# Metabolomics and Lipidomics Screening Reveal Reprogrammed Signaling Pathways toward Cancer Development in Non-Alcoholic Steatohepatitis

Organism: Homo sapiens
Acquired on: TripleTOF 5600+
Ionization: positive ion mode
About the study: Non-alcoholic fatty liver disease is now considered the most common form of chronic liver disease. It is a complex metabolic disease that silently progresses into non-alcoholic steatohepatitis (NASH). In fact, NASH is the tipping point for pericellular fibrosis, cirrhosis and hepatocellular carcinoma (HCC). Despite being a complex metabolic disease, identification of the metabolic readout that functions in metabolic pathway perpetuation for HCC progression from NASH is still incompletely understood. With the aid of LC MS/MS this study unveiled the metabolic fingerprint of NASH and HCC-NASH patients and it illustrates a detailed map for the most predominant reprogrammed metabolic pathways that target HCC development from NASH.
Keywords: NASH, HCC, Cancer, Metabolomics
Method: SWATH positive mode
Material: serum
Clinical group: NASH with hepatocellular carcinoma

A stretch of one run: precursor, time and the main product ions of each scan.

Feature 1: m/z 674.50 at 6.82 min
429.0968=16 | 653.3932=19 | 654.3255=100 | 655.3440=39 | 656.3593=100 | 657.3619=28 | 659.2886=20 | 660.3042=15 | 670.3406=40 | 672.3317=73

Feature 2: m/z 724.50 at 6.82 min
617.2792=58 | 701.2988=100 | 701.4125=55 | 703.2825=92 | 704.2448=81 | 705.2848=62 | 715.2787=69 | 715.3162=51 | 716.2551=69 | 722.3750=52

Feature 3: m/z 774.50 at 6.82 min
751.4506=85 | 757.3029=73 | 758.2413=91 | 759.2302=61 | 760.2331=100 | 762.2338=66 | 765.3852=62 | 766.4119=96 | 767.4396=96 | 769.4763=76

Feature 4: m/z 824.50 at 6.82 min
807.4337=52 | 808.3887=100 | 809.4410=54 | 810.4407=46 | 811.1257=37 | 814.4191=42 | 817.5020=29 | 820.3787=29 | 821.4153=29 | 821.8693=29

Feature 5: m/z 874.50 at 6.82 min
822.3344=23 | 850.5021=26 | 857.3196=36 | 858.3737=63 | 859.8131=40 | 861.5107=100 | 862.5294=32 | 863.8547=26 | 866.4594=20 | 869.4614=29

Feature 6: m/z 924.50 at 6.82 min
605.5422=44 | 903.4933=49 | 906.2649=53 | 906.5778=35 | 907.2740=36 | 910.4684=54 | 921.9877=61 | 922.0366=43 | 922.3619=28 | 922.9953=100

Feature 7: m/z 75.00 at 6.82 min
52.0324=7 | 53.0033=15 | 53.0386=11 | 58.8722=5 | 59.0513=100 | 60.0460=12 | 61.0349=20 | 67.0572=5 | 69.0445=18 | 70.0665=8

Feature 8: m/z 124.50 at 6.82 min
58.0658=66 | 59.0496=49 | 65.0389=28 | 72.0816=18 | 73.0655=25 | 77.0400=25 | 79.0539=18 | 91.0548=21 | 114.0932=62 | 118.0888=100

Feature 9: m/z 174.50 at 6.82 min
70.0657=34 | 84.0818=38 | 103.0393=35 | 107.0509=31 | 135.0461=80 | 149.0257=87 | 157.0958=41 | 162.1142=100 | 163.0388=45 | 170.0964=49

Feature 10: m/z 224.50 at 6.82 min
93.0717=28 | 120.0819=68 | 129.0719=30 | 149.0253=72 | 159.0665=33 | 203.0496=31 | 205.1602=100 | 207.1143=50 | 209.1543=30 | 220.1851=47

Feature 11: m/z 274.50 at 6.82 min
89.0588=15 | 120.0786=6 | 133.0842=16 | 149.0224=100 | 150.0249=15 | 177.1111=8 | 205.0866=9 | 237.1590=5 | 255.1689=5 | 261.1309=5

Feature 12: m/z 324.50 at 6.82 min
89.0590=31 | 133.0862=35 | 163.0973=35 | 207.1221=34 | 251.1518=33 | 283.1773=44 | 297.1581=44 | 305.1592=64 | 319.1376=36 | 321.1329=100

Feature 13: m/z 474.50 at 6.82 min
221.0840=42 | 341.0211=100 | 342.0167=39 | 429.0885=66 | 445.1199=92 | 446.1151=43 | 451.2075=47 | 453.1759=45 | 465.1815=66 | 467.1890=79

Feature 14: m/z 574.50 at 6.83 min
555.2335=48 | 556.3017=34 | 557.2910=26 | 559.2657=35 | 560.2592=27 | 561.2704=100 | 562.2742=41 | 569.2128=47 | 570.2347=23 | 571.2267=49

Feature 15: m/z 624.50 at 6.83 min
355.0734=54 | 601.2686=40 | 610.1811=90 | 611.1943=70 | 611.2707=57 | 612.1822=54 | 612.2734=34 | 613.1790=27 | 616.3693=100 | 617.3728=48

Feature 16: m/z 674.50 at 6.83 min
653.3661=20 | 654.3322=93 | 655.3408=38 | 656.3600=100 | 657.3604=54 | 658.3380=18 | 659.2924=18 | 668.3204=18 | 670.3380=35 | 672.3393=50

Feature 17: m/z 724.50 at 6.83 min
617.2961=69 | 633.2684=60 | 701.2883=100 | 705.2786=66 | 709.2623=61 | 712.3029=56 | 716.3575=58 | 717.2758=56 | 719.3356=63 | 720.2939=56

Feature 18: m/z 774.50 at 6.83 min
754.4442=61 | 757.4027=71 | 758.2279=99 | 759.2068=85 | 763.3624=63 | 764.4390=99 | 765.4113=71 | 766.4304=95 | 767.4374=100 | 768.4272=80

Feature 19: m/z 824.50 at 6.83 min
751.4283=33 | 797.3886=33 | 803.4144=48 | 804.3586=34 | 809.4454=87 | 812.3535=37 | 812.4080=32 | 814.4325=100 | 819.3331=39 | 821.4113=58

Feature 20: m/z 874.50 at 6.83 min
851.3379=28 | 853.4371=20 | 859.3925=24 | 861.5282=100 | 862.5369=44 | 864.2723=20 | 865.3188=20 | 866.4533=24 | 870.6736=24 | 872.4247=32

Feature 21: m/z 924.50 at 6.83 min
112.8961=46 | 206.9861=53 | 903.5358=61 | 907.2380=74 | 908.2150=37 | 908.3746=65 | 912.2446=71 | 915.5332=66 | 922.0130=100 | 922.6965=56

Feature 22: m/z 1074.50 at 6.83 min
112.8949=66 | 206.9806=63 | 1051.0286=66 | 1057.9166=67 | 1061.6729=50 | 1062.3770=100 | 1066.4777=67 | 1067.6355=50 | 1068.0555=67 | 1069.1588=50

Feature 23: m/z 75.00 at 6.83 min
51.0242=10 | 53.0016=26 | 55.0535=5 | 56.0484=20 | 59.0490=100 | 60.0426=6 | 61.0386=10 | 65.0383=7 | 69.0436=28 | 72.0802=9

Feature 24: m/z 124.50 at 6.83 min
58.0658=48 | 59.0497=36 | 59.0725=17 | 65.0397=18 | 70.0659=14 | 72.0807=15 | 73.0645=17 | 91.0561=15 | 114.0926=47 | 118.0875=100

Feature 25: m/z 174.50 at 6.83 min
93.0640=30 | 115.0516=34 | 117.0651=32 | 135.0448=71 | 144.0724=33 | 149.0243=100 | 157.0919=42 | 162.1129=90 | 163.0442=30 | 171.0923=30

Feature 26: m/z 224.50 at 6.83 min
120.0797=70 | 149.0246=92 | 159.0668=33 | 165.0562=37 | 188.0709=35 | 203.0568=38 | 205.1586=100 | 207.1133=58 | 209.1520=36 | 220.1821=51

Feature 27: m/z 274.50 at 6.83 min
89.0590=10 | 120.0808=3 | 121.0273=3 | 133.0861=10 | 136.0685=4 | 149.0230=100 | 150.0266=14 | 177.1136=8 | 205.0853=11 | 239.1497=4

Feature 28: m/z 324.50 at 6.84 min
89.0606=35 | 133.0865=31 | 163.0968=54 | 207.1231=40 | 251.1499=51 | 283.1796=42 | 297.1561=53 | 305.1614=59 | 319.1353=38 | 321.1331=100

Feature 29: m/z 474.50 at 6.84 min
221.0835=37 | 341.0176=100 | 342.0130=36 | 429.0867=83 | 445.1186=60 | 446.1190=38 | 447.1156=30 | 451.2036=34 | 465.1641=79 | 467.1888=66

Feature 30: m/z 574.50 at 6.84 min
505.2998=18 | 553.2360=30 | 555.2305=66 | 557.2369=43 | 559.2684=78 | 561.2666=100 | 562.2745=32 | 563.2678=18 | 569.2304=33 | 571.2091=19

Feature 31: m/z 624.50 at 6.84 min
355.0715=49 | 601.2520=35 | 610.1864=71 | 611.1898=64 | 611.2661=37 | 612.1885=34 | 615.2585=40 | 616.3721=100 | 617.2729=31 | 617.3826=44

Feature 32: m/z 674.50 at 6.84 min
429.0954=21 | 616.3853=24 | 652.3246=22 | 654.3304=100 | 655.3328=48 | 656.3586=80 | 657.3658=26 | 670.3353=32 | 671.3260=37 | 672.3433=58

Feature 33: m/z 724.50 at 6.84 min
703.2633=74 | 705.3085=51 | 709.4669=65 | 710.2659=84 | 712.3538=53 | 715.2657=100 | 716.3392=80 | 717.2982=63 | 719.3444=64 | 721.2850=52

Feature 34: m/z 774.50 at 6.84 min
750.4456=34 | 751.4402=34 | 758.2184=45 | 759.2364=49 | 760.2177=68 | 760.4125=60 | 764.4362=70 | 765.4149=100 | 766.4305=32 | 771.4206=42

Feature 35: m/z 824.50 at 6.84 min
801.4678=54 | 805.3337=100 | 806.3502=65 | 809.4313=58 | 809.4742=57 | 810.3319=57 | 815.3594=80 | 817.3408=54 | 819.3051=76 | 822.5090=65

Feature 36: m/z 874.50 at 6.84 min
112.8954=25 | 706.4214=22 | 774.4407=22 | 851.3779=22 | 852.4589=34 | 854.5208=25 | 855.6110=25 | 858.5381=25 | 861.5384=100 | 862.5428=58

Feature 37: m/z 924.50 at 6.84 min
206.9885=31 | 903.5385=53 | 905.5447=59 | 906.2690=100 | 906.4431=32 | 907.2761=47 | 909.4697=29 | 913.3153=71 | 922.5079=80 | 922.9888=53

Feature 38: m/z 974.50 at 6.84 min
112.8989=35 | 206.9852=49 | 633.2706=36 | 779.9763=40 | 882.3998=43 | 954.3718=44 | 956.4453=100 | 967.2120=62 | 971.4714=45 | 972.5933=90

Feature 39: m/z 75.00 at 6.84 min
51.0229=8 | 53.0019=15 | 55.0543=7 | 56.0479=8 | 58.0650=11 | 59.0489=100 | 60.0491=15 | 65.0381=6 | 69.0435=25 | 70.0629=12

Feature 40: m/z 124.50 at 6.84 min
58.0657=74 | 59.0497=38 | 59.0732=21 | 65.0390=35 | 73.0643=25 | 93.0664=16 | 114.0919=51 | 118.0872=100 | 121.0296=25 | 122.0969=16

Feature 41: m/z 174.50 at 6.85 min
59.0485=25 | 70.0648=28 | 73.0643=36 | 84.0795=27 | 91.0526=26 | 135.0457=55 | 149.0226=63 | 157.0921=35 | 162.1105=100 | 163.0366=37

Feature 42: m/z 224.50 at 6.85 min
120.0799=57 | 146.0600=37 | 149.0224=97 | 165.0562=36 | 188.0725=49 | 203.0532=36 | 205.1588=100 | 207.1143=46 | 219.1746=30 | 220.1794=42

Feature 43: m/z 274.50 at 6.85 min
57.0709=4 | 89.0599=11 | 120.0824=6 | 121.0303=4 | 133.0874=13 | 136.0776=5 | 149.0246=100 | 150.0281=11 | 177.1136=8 | 205.0867=9

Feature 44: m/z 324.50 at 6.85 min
133.0865=52 | 163.0963=71 | 207.1219=54 | 251.1488=44 | 283.1745=42 | 290.1848=50 | 297.1548=54 | 305.1555=60 | 319.1339=57 | 321.1312=100

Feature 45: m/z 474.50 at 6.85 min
341.0165=70 | 429.0847=54 | 445.1209=100 | 446.1151=46 | 453.1664=35 | 461.2758=44 | 462.1415=35 | 463.1645=30 | 465.1534=80 | 467.1805=83

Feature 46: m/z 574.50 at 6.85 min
505.2963=18 | 555.2292=38 | 556.2765=25 | 557.2699=25 | 559.2547=43 | 559.3109=23 | 560.2594=21 | 561.2707=100 | 562.2726=42 | 569.2254=26

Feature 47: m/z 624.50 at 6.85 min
355.0691=57 | 601.2413=28 | 610.1835=87 | 611.1877=32 | 611.2732=47 | 612.1824=28 | 614.3452=30 | 616.3745=100 | 617.3680=31 | 618.3458=26

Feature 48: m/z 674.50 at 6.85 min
616.3689=22 | 654.3392=83 | 655.3418=35 | 656.3585=100 | 657.3670=39 | 666.3055=17 | 669.3492=19 | 670.3232=40 | 671.3165=38 | 672.3388=59

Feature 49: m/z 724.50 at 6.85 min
206.9798=53 | 545.2966=51 | 701.2723=78 | 702.3503=60 | 703.3114=81 | 704.2881=55 | 713.2855=98 | 714.3542=51 | 715.2747=100 | 721.3244=68

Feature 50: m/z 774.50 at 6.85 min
755.3806=46 | 759.2261=68 | 760.2207=60 | 764.4365=87 | 765.4383=100 | 767.4385=42 | 769.3937=51 | 769.5140=64 | 770.4896=39 | 771.3672=68

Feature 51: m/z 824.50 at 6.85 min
461.2441=52 | 801.3333=95 | 803.4401=69 | 804.4834=69 | 804.8953=52 | 807.3758=52 | 809.4644=74 | 811.4200=100 | 815.9335=66 | 817.3495=75

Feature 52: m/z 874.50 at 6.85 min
860.3255=35 | 861.5310=100 | 862.5277=48 | 864.2672=35 | 866.3684=35 | 868.3773=44 | 868.8851=39 | 869.3306=35 | 869.5721=26 | 871.4531=30

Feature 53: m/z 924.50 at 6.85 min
712.3419=45 | 765.4435=41 | 903.3726=63 | 907.2441=48 | 908.2861=44 | 908.4222=51 | 909.4526=76 | 910.2805=57 | 912.4218=48 | 922.0148=100

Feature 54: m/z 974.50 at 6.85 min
112.8927=24 | 633.2564=22 | 953.4820=21 | 955.2664=32 | 959.3869=21 | 965.2003=32 | 965.4128=48 | 966.5741=27 | 970.4637=43 | 972.5779=100

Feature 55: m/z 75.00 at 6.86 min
53.0019=11 | 53.0397=6 | 55.0553=6 | 58.0322=4 | 59.0501=100 | 60.0458=6 | 61.0292=4 | 61.0402=12 | 69.0440=21 | 70.0656=7

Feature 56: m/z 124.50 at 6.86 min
58.0654=70 | 59.0494=32 | 59.0725=21 | 65.0393=30 | 70.0670=16 | 72.0818=17 | 73.0662=30 | 77.0397=18 | 114.0907=44 | 118.0862=100

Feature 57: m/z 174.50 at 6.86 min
70.0648=45 | 73.0645=29 | 105.0680=38 | 107.0474=34 | 135.0439=61 | 149.0233=97 | 157.0941=52 | 162.1139=100 | 163.0394=47 | 170.0989=35

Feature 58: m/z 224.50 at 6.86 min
85.0280=20 | 118.0653=28 | 120.0824=32 | 146.0611=43 | 149.0244=67 | 159.0675=21 | 188.0729=65 | 205.1594=100 | 207.1154=26 | 220.1840=38

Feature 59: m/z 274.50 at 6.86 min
57.0691=3 | 89.0589=6 | 120.0809=5 | 121.0288=5 | 133.0843=8 | 149.0224=100 | 150.0266=12 | 175.1056=4 | 177.1092=5 | 205.0853=7

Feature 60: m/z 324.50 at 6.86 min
87.0452=43 | 89.0606=49 | 133.0867=48 | 163.0960=78 | 207.1230=53 | 290.1857=60 | 297.1557=52 | 305.1562=60 | 319.1397=46 | 321.1307=100
